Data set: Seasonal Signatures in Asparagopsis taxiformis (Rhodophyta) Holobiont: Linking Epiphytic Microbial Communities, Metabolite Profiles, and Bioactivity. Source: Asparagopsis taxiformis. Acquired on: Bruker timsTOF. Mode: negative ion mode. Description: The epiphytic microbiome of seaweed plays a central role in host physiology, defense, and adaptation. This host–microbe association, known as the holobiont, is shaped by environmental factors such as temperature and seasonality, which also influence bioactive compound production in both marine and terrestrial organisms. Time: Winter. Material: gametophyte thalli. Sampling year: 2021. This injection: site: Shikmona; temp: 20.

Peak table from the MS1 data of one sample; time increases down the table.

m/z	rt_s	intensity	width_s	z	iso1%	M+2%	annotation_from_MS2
150.9050	31	1.8e4	6	-	-	-
266.8179	31	1.3e4	6	-	-	-
188.9054	31	1.2e4	12	-	-	-
128.8933	31	8.3e3	6	-	-	-
118.9113	31	8.3e3	10	-	-	-
120.9095	31	8.0e3	8	-	-	-
103.0038	31	7.8e3	7	-	-	-
127.0016	31	7.5e3	7	-	-	-
246.9818	31	6.2e3	6	-	-	-
253.0932	31	4.8e3	8	-	-	-
181.0092	31	3.9e3	7	-	-	-
176.9834	31	3.4e3	7	-	-	-
196.8890	31	2.6e3	14	-	-	-
284.8320	31	2.6e3	7	-	-	-
134.9855	33	1.4e4	8	-	-	-
284.9266	33	5.5e3	7	-	-	-
140.9193	33	4.7e3	12	-	-	-
136.9825	33	4.5e3	9	-	-	-
204.9710	33	4.1e3	8	-	-	-
180.9263	33	3.9e3	9	-	-	-
286.8911	33	3.9e3	8	-	-	-
162.9603	33	3.0e3	15	-	-	-
118.9517	33	2.5e3	11	-	-	-
239.0780	33	2.4e3	9	-	-	-
162.9011	33	2.4e3	11	-	-	-
246.8984	34	5.6e3	10	-	-	-
142.9174	34	4.9e3	12	-	-	-
352.8627	34	3.6e3	10	-	-	-
134.9733	34	3.5e3	8	-	-	-
161.1006	34	3.4e3	7	-	-	-
140.9784	34	2.8e3	14	-	-	-
392.8553	34	2.6e3	9	-	-	-
188.9395	35	1.2e4	34	-	-	-
122.9676	35	4.5e3	24	-	-	-
200.8378	35	2.6e3	21	-	-	-
206.9500	36	6.2e3	34	-	-	-
164.8990	36	2.7e3	10	-	-	-
228.9320	38	6.8e3	37	-	-	-
334.8965	38	5.7e3	26	-	-	-
440.8603	38	2.7e3	12	-	-	-
400.8684	39	5.7e3	15	-	-	-
294.9042	39	4.7e3	35	-	-	-
312.9144	40	3.2e3	33	-	-	-
168.9465	46	1.0e4	16	-	-	-
170.9437	48	7.2e3	17	-	-	-
214.8938	50	1.0e4	19	-	-	-
216.8912	50	2.9e3	21	-	-	-
212.8962	51	7.7e3	20	-	-	-
194.9059	52	1.3e4	354	-	-	-
258.8437	57	1.2e4	40	-	-	-
256.8458	57	6.0e3	37	-	-	-
260.8417	57	5.8e3	34	-	-	-
195.9060	62	2.5e3	352	-	-	-
394.8510	250	3.5e3	118	-	-	-
420.1870	258	3.7e3	7	-	-	-
328.8802	269	4.0e3	198	-	-	-
222.9150	277	4.3e3	189	-	-	-
143.1076	278	2.4e3	23	-	-	-
242.1763	288	4.7e3	9	-	-	-
236.0965	298	2.6e3	6	-	-	-
181.1345	303	1.7e5	9	1	11	1
533.2240	303	3.1e3	7	-	-	-
154.1237	303	2.8e3	9	-	-	-
299.0443	310	2.8e3	29	-	-	-
379.0412	311	3.1e3	9	-	-	-
335.0515	312	3.6e3	9	-	-	-
372.6728	314	2.5e3	30	-	-	-
261.0598	316	5.8e3	28	-	-	-
301.0521	317	3.3e3	28	-	-	-
239.0777	321	2.9e4	30	1	17	10
221.0671	322	4.8e3	27	-	-	-
418.1999	325	1.4e5	8	1	24	3
440.1818	325	8.1e3	8	1	32	-
480.1748	325	3.5e3	7	-	-	-
157.1236	326	1.3e4	10	-	-	-
293.1764	329	1.3e5	6	1	20	3	C17H25O4-
236.1058	329	4.3e4	6	1	13	-
221.1548	329	2.6e4	6	1	17	-
220.1471	329	1.3e4	6	-	-	-
315.1581	329	8.8e3	6	-	-	-
355.1510	329	4.0e3	6	-	-	-
461.1153	329	3.3e3	6	-	-	-
393.1015	329	2.8e3	5	-	-	-
164.0719	330	5.2e3	7	-	-	-
309.1713	333	7.4e3	14	1	17	-
277.1814	334	2.2e4	8	1	18	-
434.8460	336	2.4e3	173	-	-	-
271.1012	346	4.2e3	7	-	-	-
219.1390	348	7.2e4	7	1	16	-
244.9061	351	3.4e3	138	-	-	-
144.9755	357	5.0e3	63	-	-	-
350.8705	357	3.7e3	99	-	-	-
228.9320	358	1.6e4	196	-	-	-
204.9134	358	4.1e3	194	-	-	-
400.8683	359	1.3e4	95	1	11	-
195.1389	359	8.3e3	7	-	-	-
162.9602	359	4.2e3	186	-	-	-
310.8780	359	3.4e3	111	-	-	-
239.1293	359	2.8e3	8	-	-	-
171.1390	362	2.0e4	8	1	12	-
